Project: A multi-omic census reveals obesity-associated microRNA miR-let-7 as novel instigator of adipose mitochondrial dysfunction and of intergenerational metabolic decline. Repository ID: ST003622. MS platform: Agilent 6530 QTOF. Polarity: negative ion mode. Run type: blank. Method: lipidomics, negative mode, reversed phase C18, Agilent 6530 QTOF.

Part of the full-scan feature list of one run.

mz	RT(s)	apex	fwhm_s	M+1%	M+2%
682.634	469	5.9e3	8	50	14
305.216	469	2.6e3	66	-	-
448.999	469	2.0e3	81	-	-
421.158	469	1.8e3	57	-	-
285.181	470	2.2e3	60	-	-
529.462	470	3.4e5	7	37	8
309.175	470	2.2e3	31	-	-
227.201	470	1.8e3	39	-	-
738.661	471	2.0e3	6	44	-
337.231	471	1.9e3	15	-	-
293.177	472	3.9e3	91	22	-
446.203	473	2.3e3	70	-	-
277.184	473	2.0e3	37	-	-
353.203	473	1.8e3	110	-	-
282.252	474	2.0e3	62	-	-
422.132	475	2.4e3	52	-	-
159.077	476	1.8e3	5	-	-
197.049	477	1.9e3	9	-	-
155.006	480	2.0e3	6	-	-
225.006	480	2.0e3	6	-	-
179.056	481	1.8e3	17	-	-
155.001	482	2.1e3	25	-	-
527.446	483	3.4e4	7	39	-
722.664	484	2.0e3	11	-	-
217.122	484	2.5e3	14	-	-
280.980	485	1.9e3	57	-	-
283.032	486	2.5e3	14	-	-
376.101	486	2.1e3	181	-	-
696.649	487	3.0e3	10	-	-
223.140	489	2.2e3	10	-	-
225.011	489	1.8e3	12	-	-
726.659	490	2.1e3	11	61	-
155.006	491	2.5e3	2	-	-
752.675	491	2.5e3	9	-	-
160.977	491	1.8e3	12	-	-
225.010	495	2.0e3	15	-	-
283.035	498	2.4e3	5	-	-
209.005	499	2.8e3	157	-	-
155.001	499	2.4e3	17	-	-
309.174	499	1.9e3	28	-	-
305.212	501	2.1e3	6	-	-
300.010	502	2.7e3	69	-	-
283.034	502	2.6e3	28	-	-
736.681	502	2.4e3	10	63	-
223.141	503	2.4e3	13	-	-
233.030	504	2.2e3	208	-	-
710.665	505	4.9e3	9	56	20
101.003	508	3.0e3	57	-	-
197.963	514	2.0e3	30	-	-
341.111	518	1.9e3	41	-	-
223.140	518	2.6e3	10	-	-
155.006	519	2.4e3	8	-	-
217.122	520	2.6e3	13	-	-
155.001	520	2.0e3	10	-	-
724.681	522	3.0e3	9	55	-
269.089	522	1.8e3	13	-	-
293.180	523	2.3e3	3	-	-
754.691	525	2.6e3	10	46	-
305.160	526	1.8e3	3	-	-
160.975	526	2.1e3	57	-	-
780.705	526	1.8e3	11	-	-
101.001	528	2.7e3	9	-	-
220.999	531	1.8e3	19	-	-
223.141	531	2.5e3	7	-	-
127.001	532	1.1e4	373	-	-
305.215	533	2.3e3	26	-	-
217.122	535	2.6e3	4	-	-
155.005	537	2.1e3	4	-	-
738.697	539	5.2e3	8	48	17
217.121	540	2.6e3	2	-	-
283.032	541	2.8e3	44	-	-
499.170	541	1.8e3	67	-	-
417.036	542	1.8e3	19	-	-
531.001	546	2.1e3	92	-	-
217.122	548	2.5e3	3	-	-
219.004	548	1.8e3	9	-	-
223.140	552	2.8e3	6	-	-
151.000	552	2.0e3	33	-	-
305.215	552	2.5e3	16	-	-
287.994	553	1.8e3	2	-	-
374.994	554	3.0e3	251	-	-
752.712	554	2.4e3	8	-	-
738.696	555	2.5e3	10	-	-
269.090	555	2.0e3	47	-	-
722.701	557	2.0e3	9	58	-
441.000	557	2.3e3	106	-	-
197.964	557	2.1e3	126	-	-
341.111	557	2.0e3	94	-	-
225.013	557	1.9e3	6	-	-
217.122	558	2.7e3	7	-	-
155.002	558	2.7e3	21	-	-
782.721	558	2.5e3	9	-	-
321.002	558	2.4e3	67	-	-
456.997	560	3.4e3	295	22	-
285.182	561	2.4e3	63	-	-
155.005	561	2.4e3	3	-	-
305.164	562	2.1e3	5	-	-
283.035	564	2.8e3	4	-	-
454.118	565	2.1e3	107	-	-
253.032	567	1.8e3	23	-	-
